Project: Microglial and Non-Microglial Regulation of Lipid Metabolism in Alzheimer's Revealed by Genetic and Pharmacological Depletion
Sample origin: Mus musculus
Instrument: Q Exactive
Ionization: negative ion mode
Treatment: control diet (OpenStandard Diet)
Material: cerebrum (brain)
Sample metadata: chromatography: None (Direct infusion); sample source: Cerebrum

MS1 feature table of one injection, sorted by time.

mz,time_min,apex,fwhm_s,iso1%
807.931,3.01,4.2e3,4,-
861.942,3.01,4.0e3,3,-
782.488,3.01,4.0e3,4,-
780.513,3.01,3.9e3,5,-
573.310,3.02,4.9e3,9,-
853.949,3.02,4.4e3,5,-
849.545,3.02,4.3e3,10,-
625.292,3.02,3.9e3,8,-
755.576,3.03,3.7e3,4,-
940.925,3.04,5.7e3,35,-
680.361,3.04,4.6e3,3,-
758.531,3.04,4.5e3,11,-
796.445,3.04,4.3e3,6,-
997.936,3.04,4.5e3,6,-
778.899,3.04,4.3e3,4,-
957.786,3.04,4.3e3,4,-
728.903,3.05,6.4e3,50,-
922.918,3.05,6.2e3,5,-
800.929,3.05,5.6e3,19,-
840.933,3.05,5.5e3,19,-
820.947,3.05,5.1e3,8,-
822.927,3.05,4.6e3,7,-
792.952,3.05,4.6e3,5,-
630.958,3.05,4.1e3,5,-
908.940,3.06,5.9e3,6,-
838.937,3.06,5.7e3,6,-
856.508,3.09,5.9e3,9,-
653.306,3.09,5.8e3,5,-
551.954,3.10,5.6e3,13,-
909.547,3.10,5.6e3,10,-
749.850,3.10,4.5e3,7,-
889.934,3.10,4.0e3,5,-
583.289,3.11,4.3e3,4,-
750.933,3.11,6.6e3,22,-
806.931,3.11,6.2e3,7,-
906.924,3.11,6.1e3,20,-
696.992,3.11,5.0e3,4,-
804.536,3.11,4.9e3,8,-
596.999,3.11,4.3e3,4,-
754.440,3.11,3.9e3,4,-
970.918,3.12,7.3e3,29,-
893.931,3.12,6.3e3,38,-
984.938,3.12,6.0e3,26,-
670.346,3.12,5.8e3,10,-
881.515,3.12,5.4e3,9,-
891.641,3.12,5.4e3,16,-
974.827,3.12,5.4e3,7,-
825.452,3.12,5.2e3,6,-
644.958,3.12,5.1e3,3,-
918.947,3.12,4.9e3,15,-
652.345,3.12,4.6e3,4,-
892.423,3.12,4.6e3,3,-
993.421,3.12,4.5e3,12,-
950.933,3.12,4.5e3,4,-
717.524,3.12,4.5e3,10,-
832.605,3.12,4.5e3,4,-
591.313,3.12,4.4e3,15,-
782.508,3.13,5.6e3,9,-
570.948,3.13,5.4e3,20,-
826.534,3.13,5.1e3,18,-
859.524,3.13,3.7e3,4,-
595.411,3.15,5.7e3,21,-
736.949,3.15,4.6e3,7,-
942.419,3.16,9.4e3,25,-
645.910,3.16,7.6e3,15,-
738.943,3.16,6.7e3,10,-
652.966,3.16,5.9e3,7,-
677.447,3.16,5.7e3,9,-
997.935,3.16,5.3e3,4,-
622.357,3.16,5.0e3,12,-
625.292,3.16,4.5e3,8,-
861.943,3.16,4.4e3,6,-
608.951,3.17,1.4e4,8,-
641.445,3.17,7.0e3,39,-
580.279,3.17,5.5e3,7,-
800.519,3.17,4.6e3,4,-
860.432,3.17,5.8e3,10,-
843.531,3.17,5.4e3,20,-
833.927,3.17,5.1e3,6,-
862.605,3.17,5.0e3,4,-
664.380,3.17,4.0e3,3,-
742.421,3.18,4.7e3,4,-
780.528,3.18,4.3e3,3,-
556.315,3.19,4.3e3,14,-
695.359,3.20,3.7e3,4,-
791.935,3.21,1.1e4,6,-
806.589,3.21,5.7e3,5,-
862.633,3.21,5.2e3,15,-
653.306,3.22,4.2e3,5,-
849.545,3.22,4.0e3,4,-
865.651,3.22,3.8e3,2,-
641.294,3.22,3.7e3,3,-
867.929,3.22,3.6e3,5,-
756.589,3.23,4.4e3,9,-
886.939,3.23,3.8e3,5,-
832.547,3.23,3.7e3,4,-
552.957,3.24,5.5e3,11,-
862.977,3.24,4.9e3,7,-
900.938,3.24,4.5e3,5,-
997.934,3.24,4.3e3,4,-
